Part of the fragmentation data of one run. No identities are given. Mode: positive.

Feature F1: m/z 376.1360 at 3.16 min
strong (>30%): 110.0725 136.0775 156.0777
medium (5-30%): 120.0868 174.1541 193.0966
weak (<5%): 111.0692 137.1026 147.0812 157.0801 215.1088 238.1521 243.1448 295.1252

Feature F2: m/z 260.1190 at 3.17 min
strong (>30%): 91.0561 110.0727 118.0650 127.0743
medium (5-30%): 95.0652 103.0561 119.0524 119.0717 120.0782 135.0804 136.0757 146.0640 156.0766 215.0706

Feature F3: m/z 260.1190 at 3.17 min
strong (>30%): 91.0551 110.0719 118.0661
medium (5-30%): 93.0460 103.0560 117.0580 119.0750 120.0815 125.0984 127.0734 127.0796 136.0758 146.0586 156.0773

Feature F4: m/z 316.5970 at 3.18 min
strong (>30%): 110.0680 110.0741 118.0669 130.0681 143.0835 144.0855 156.0779 214.0673 259.1134
medium (5-30%): 95.0568 120.0830 146.0560 210.1005 272.0581

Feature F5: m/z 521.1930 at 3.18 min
strong (>30%): 156.0771
medium (5-30%): 110.0719 203.0837 376.1679
weak (<5%): 136.0802 146.0560 146.0628 157.0786 253.1365 301.1269 319.1436 377.1671 402.1450 503.2103

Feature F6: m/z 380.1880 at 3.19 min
strong (>30%): 266.1857
medium (5-30%): 98.0721 130.0589 178.1076 228.1621 250.1422 250.1627 267.1902 268.1622 268.1729 281.1459 320.2095 336.1942 363.1869

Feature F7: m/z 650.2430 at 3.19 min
strong (>30%): 156.0762
medium (5-30%): 110.0752 156.0932 315.0825 376.1518 376.1674 377.1649 438.1103 449.1788 632.2485 632.2740 633.1450 633.2264 633.2468

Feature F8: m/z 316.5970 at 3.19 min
strong (>30%): 118.0671 143.0835
medium (5-30%): 82.0674 84.0824 100.0437 100.1159 110.0720 151.0465 159.1070 213.0140 214.1440 224.0685 259.1203 272.0663

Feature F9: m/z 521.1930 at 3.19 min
strong (>30%): 156.0777
medium (5-30%): 110.0712 110.0780 146.0601 203.0829 376.1584 376.1735
weak (<5%): 157.0810 244.1660 247.3077 320.1470 338.1531 376.1879 503.2022

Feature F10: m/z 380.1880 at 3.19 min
strong (>30%): 266.1855
medium (5-30%): 98.0717 122.0689 151.1141 177.0671 192.1109 248.1770 250.1576 263.1383 267.1870 268.1699 281.1463 336.1893 363.1970

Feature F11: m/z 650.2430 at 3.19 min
strong (>30%): 156.0797 632.2490
medium (5-30%): 110.0707 156.0711 157.0813 268.1865 376.1512 376.1778 377.1654 457.0886 615.2133 615.2684 633.3595 640.7993

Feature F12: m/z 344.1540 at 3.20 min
strong (>30%): 84.0461 100.1117 130.0498 166.1247 182.0454 212.1310 229.1563
medium (5-30%): 91.0557 123.0858 136.0381 153.0873 154.0496 181.0646 183.1470

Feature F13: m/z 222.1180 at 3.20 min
strong (>30%): 134.0973 171.1055 186.1284
medium (5-30%): 119.0726 120.0831 144.0870 145.0882 157.0894 161.1228 162.1209 171.1132 176.1429 187.1305 205.1242

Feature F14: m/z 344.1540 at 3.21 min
strong (>30%): 100.1126 130.0523 182.0441 212.1291 229.1579
medium (5-30%): 84.0417 114.0946 136.0400 154.0512 165.0519 166.1241 182.0539 183.1488 198.1203

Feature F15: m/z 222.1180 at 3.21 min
strong (>30%): 171.1033 186.1301
medium (5-30%): 91.0599 107.0869 119.0733 120.0799 123.0665 134.0967 144.0834 146.0963 158.1028 170.0984 175.1006 176.1424

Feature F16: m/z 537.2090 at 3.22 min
strong (>30%): 223.1460 241.1574 269.1522 343.1870 361.1986
medium (5-30%): 205.1296 239.1261 242.1582 251.1432 270.1546 280.1605 325.1835 326.1686 344.1915

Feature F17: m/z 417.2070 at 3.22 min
strong (>30%): 160.0718 177.0984 177.1079 316.1902
medium (5-30%): 96.0607 118.0503 126.0681 135.0792 155.1052 155.1135 223.1301 227.1183 357.2202 399.2304

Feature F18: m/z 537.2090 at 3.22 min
strong (>30%): 223.1466 241.1571 269.1514 343.1897 361.1987
medium (5-30%): 205.1306 239.1263 251.1518 270.1310 274.0837 325.1792 326.1607 344.1877 519.2213

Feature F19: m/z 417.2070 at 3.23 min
strong (>30%): 155.1062 160.0752 177.0954 177.1073 316.1866 316.2007
medium (5-30%): 96.0570 118.0476 126.0661 135.0782 155.1156 210.0889 223.1303 227.1110

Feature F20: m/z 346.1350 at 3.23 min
strong (>30%): 110.0738 156.0757
medium (5-30%): 72.0789 72.0842 118.0658 119.0707 136.0781 146.0621 156.0852 174.1269 179.1011 198.0868 273.0841 274.1200

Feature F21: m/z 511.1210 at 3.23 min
strong (>30%): 317.0854
medium (5-30%): 217.0468 318.0957 379.0996
weak (<5%): 185.0470 299.0703 318.0801

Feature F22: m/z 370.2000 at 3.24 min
strong (>30%): 112.0788 114.0918 210.1505 226.1447 240.1247
medium (5-30%): 100.1119 111.0453 128.0693 131.1157 182.1552 222.1128 227.1756 227.1858 244.2074

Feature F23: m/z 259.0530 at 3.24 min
strong (>30%): 188.0829 214.0630
medium (5-30%): 133.0772 158.0741 170.0731 171.0820 215.0627
weak (<5%): 118.0481 126.0883 128.0667 131.0616 154.0673 196.0384 213.1442

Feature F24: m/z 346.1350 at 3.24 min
strong (>30%): 56.0536 72.0820 97.0649 110.0696 123.0804 146.0649 156.0713 156.0797 174.1278 187.1078 309.1199 328.2378
medium (5-30%): 115.0796 136.0809

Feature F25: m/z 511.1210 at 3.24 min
strong (>30%): 317.0849
medium (5-30%): 217.0514 318.0881 379.1003
weak (<5%): 318.1043 379.1179

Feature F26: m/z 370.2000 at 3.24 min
strong (>30%): 114.0931 210.1495
medium (5-30%): 112.0772 128.0697 182.1541 182.1646 209.1695 222.1165 226.1428 226.1531 227.1728 240.1217 240.1319 244.2031

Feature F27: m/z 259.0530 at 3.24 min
strong (>30%): 188.0854 214.0625
medium (5-30%): 79.0528 118.9299 131.0568 149.0366 170.0739 172.0788 178.0855 186.0707 198.0683 215.0592 215.0677 232.0912

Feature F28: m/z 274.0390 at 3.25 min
strong (>30%): 94.0658 95.0840 98.0405 111.0475 119.0866 136.0792 159.1039 180.0867 201.1064 202.0613 214.0786 229.0444 229.0963 239.1324

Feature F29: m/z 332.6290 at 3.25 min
strong (>30%): 72.0808 110.0704 156.0754 156.0874
medium (5-30%): 91.0557 110.0799 118.0660 146.0596 147.0744 174.1279 204.9761 224.1138 233.1033 316.1921

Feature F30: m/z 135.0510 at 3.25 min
strong (>30%): 77.0386 107.0493
medium (5-30%): 77.0450 91.0538 119.0506
weak (<5%): 65.0390 79.0561 92.0608 95.0556 106.0658 108.0551 115.0517 117.0561 117.0646

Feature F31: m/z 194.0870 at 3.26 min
strong (>30%): 112.0390
medium (5-30%): 89.0426 107.0505 112.0484 117.0346 135.0459 136.0634 152.0698 164.0949 165.0727
weak (<5%): 83.0853 91.0535 111.0278 113.0434

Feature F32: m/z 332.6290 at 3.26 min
strong (>30%): 110.0732 156.0827
medium (5-30%): 74.0678 127.0726 136.0754 136.0832 146.0620 146.0706 147.0727 156.0736 174.1302 204.9782 236.1318 287.0232

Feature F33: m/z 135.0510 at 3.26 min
strong (>30%): 77.0384 107.0503
medium (5-30%): 79.0550 79.0605 91.0529 91.0587 108.0533 115.0541 115.0603 117.0515
weak (<5%): 79.0466 94.0718 95.0489 105.0731

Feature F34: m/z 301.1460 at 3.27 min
strong (>30%): 95.0847 123.0814
medium (5-30%): 79.0547 81.0692 91.0544 93.0721 99.0879 122.0932 127.0873 140.1081 170.1182 182.1198 182.1306 200.1365

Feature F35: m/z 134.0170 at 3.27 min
strong (>30%): 77.0394 107.0502
medium (5-30%): 77.0461 79.0552 89.0393 91.0547 92.0678 95.0468 106.0670 115.0638 116.0487 118.0661 119.0478 132.0840

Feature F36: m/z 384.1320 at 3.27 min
strong (>30%): 223.0769 236.1104 265.0868 271.0910 282.1112
medium (5-30%): 144.0700 193.1033 205.0612 236.0340 237.0916 283.1173 293.1260 321.1231 366.1691

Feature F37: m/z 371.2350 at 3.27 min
strong (>30%): 210.1506
medium (5-30%): 111.0480 128.0707 182.1566 209.1680 227.1766 244.2035 337.2141
weak (<5%): 100.0771 100.1096 100.1164 114.0935 211.1490 227.1463

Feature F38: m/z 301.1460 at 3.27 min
strong (>30%): 81.0727 95.0811 95.0869 123.0783 123.0853
medium (5-30%): 91.0562 93.0705 127.0760 136.1111 146.0447 148.9703 182.1122 182.1246 200.1335

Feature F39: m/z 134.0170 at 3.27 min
strong (>30%): 77.0395 107.0488
medium (5-30%): 79.0580 91.0504 91.0569 115.0562 116.0505 120.0577
weak (<5%): 79.0522 89.0462 90.0396 117.0598 118.0660 119.0508

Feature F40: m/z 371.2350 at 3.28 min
strong (>30%): 210.1489
medium (5-30%): 128.0713 182.1556 209.1649 211.1533 244.2029
weak (<5%): 100.1148 111.0457 140.0713 183.1593 227.1727 227.1838 228.1616 337.2121

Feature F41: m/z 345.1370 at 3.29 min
strong (>30%): 81.0741 93.0713 97.0660 107.0868 110.0974 111.0812 114.0888 121.1031 123.1173 143.0724 170.1176 202.1115 244.1190 328.1422

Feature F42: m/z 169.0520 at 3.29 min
strong (>30%): 115.0505 115.0570
medium (5-30%): 79.0381 79.0577 81.0678 109.0692 116.0577 123.0807 125.0495 140.0535 141.0624 142.0666 154.0719 167.0661

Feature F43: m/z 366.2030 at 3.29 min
strong (>30%): 96.0463 98.0968 105.0800 145.0733 229.0997 239.1428 265.1469 291.1717 307.1092 307.1261 348.1552 349.1491 349.1663 366.2027

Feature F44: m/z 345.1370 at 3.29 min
strong (>30%): 79.0613 91.0570 93.0678 93.0745 95.0870 97.0642 98.0629 102.0569 107.0856 111.0815 121.1040 208.1392 244.1216 262.1111

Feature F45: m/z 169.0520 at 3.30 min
strong (>30%): 115.0534 115.0615
medium (5-30%): 79.0449 79.0533 81.0685 109.0719 110.0757 111.0417 123.0739 123.0793 140.0499 141.0692 142.0613 167.0621

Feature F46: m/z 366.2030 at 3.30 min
strong (>30%): 89.0689 129.0733 134.1069 135.0838 136.0806 171.0842 186.1361 217.1127 228.0916 228.1171 239.1356 254.1559 277.1464 348.1823

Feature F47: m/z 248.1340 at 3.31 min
strong (>30%): 134.0969 135.1039 163.0999 166.0885
medium (5-30%): 107.0480 107.0734 120.0826 135.1129 146.0953 146.1055 164.1032 166.1034 188.1424 205.1493

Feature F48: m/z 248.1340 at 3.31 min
strong (>30%): 134.0986 135.1048 146.0962 163.1019 166.0880 188.1491
medium (5-30%): 106.0685 107.0436 107.0738 121.0881 136.1069 148.1186 164.1100 188.1388

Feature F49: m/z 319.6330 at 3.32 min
strong (>30%): 123.0461 138.0928 146.0594
medium (5-30%): 84.0847 110.0980 118.0645 118.0722 135.0741 136.0803 149.0267 175.9602 198.1079 218.1482 219.9468

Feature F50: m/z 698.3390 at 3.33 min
strong (>30%): 638.3184 639.3224
medium (5-30%): 457.2446 458.2487
weak (<5%): 698.3395

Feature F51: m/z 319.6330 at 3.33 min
strong (>30%): 138.0938 146.0623
medium (5-30%): 84.0820 110.0973 118.0650 135.0672 135.0758 136.0760 146.0547 149.0229 175.9576 199.1118 219.9481 237.9574

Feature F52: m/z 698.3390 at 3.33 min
strong (>30%): 638.3193 639.3231
medium (5-30%): 457.2454
weak (<5%): 129.1084 138.0860 138.0949 166.0858 311.1395 458.2460

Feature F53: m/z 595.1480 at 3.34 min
strong (>30%): 379.0813 409.0932 427.1040 439.1067 457.1140
medium (5-30%): 325.0760 337.0755 403.0835 421.0919 458.1155 481.1169 523.1270 541.1324 559.1463

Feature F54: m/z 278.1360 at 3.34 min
strong (>30%): 121.0893 162.0926 177.1162 201.0474
medium (5-30%): 160.1125 162.1019
weak (<5%): 120.0812 120.0864 122.0975 159.0997 163.0998 175.1073 232.1364 233.1732

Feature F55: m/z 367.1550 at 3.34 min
strong (>30%): 239.1262 239.1414 282.1322
medium (5-30%): 156.0825 174.0997 193.0887 201.1151 215.0710 253.1532 262.1230 264.1264 311.1673 349.1273 349.1691

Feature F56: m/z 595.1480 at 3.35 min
strong (>30%): 325.0735 379.0830 409.0956 427.1063 439.1042 457.1152
medium (5-30%): 337.0726 355.0881 391.0797 421.0928 481.1129 523.1265 541.1317 559.1411

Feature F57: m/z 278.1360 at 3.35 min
strong (>30%): 121.0899 162.0920 177.1137 201.0468
medium (5-30%): 134.0980 160.1162 177.1233
weak (<5%): 85.0442 146.0649 158.1058 163.0991 173.0600 178.1155 260.1612

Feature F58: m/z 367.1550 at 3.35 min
strong (>30%): 239.1294 239.1418 253.1539 349.1848
medium (5-30%): 88.0423 116.1061 123.0577 147.0860 149.0778 189.0629 219.1512 235.1471 250.1053 293.1436

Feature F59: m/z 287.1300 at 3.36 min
strong (>30%): 205.1338 223.1443
medium (5-30%): 88.0395 95.0853 105.0674 119.0878 137.0972 177.1399 178.1242 187.1250 206.1183 206.1388 224.1299 251.1401

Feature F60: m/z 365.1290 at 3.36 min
strong (>30%): 123.0483 142.0744 153.1073 173.1005 201.1242 203.0714 231.1035 233.0880 241.0802 264.0898 302.1014 307.1640 312.0602 348.2262

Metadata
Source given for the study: cover crops
Preparation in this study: Root exudates analyzed by UPLC coupled to Xevo G2-XS Q-TOF mass spectrometer in fast DDA mode.
Material: root exudate
Dataset: CoverCrop RootExudates LCMS/MS DDA
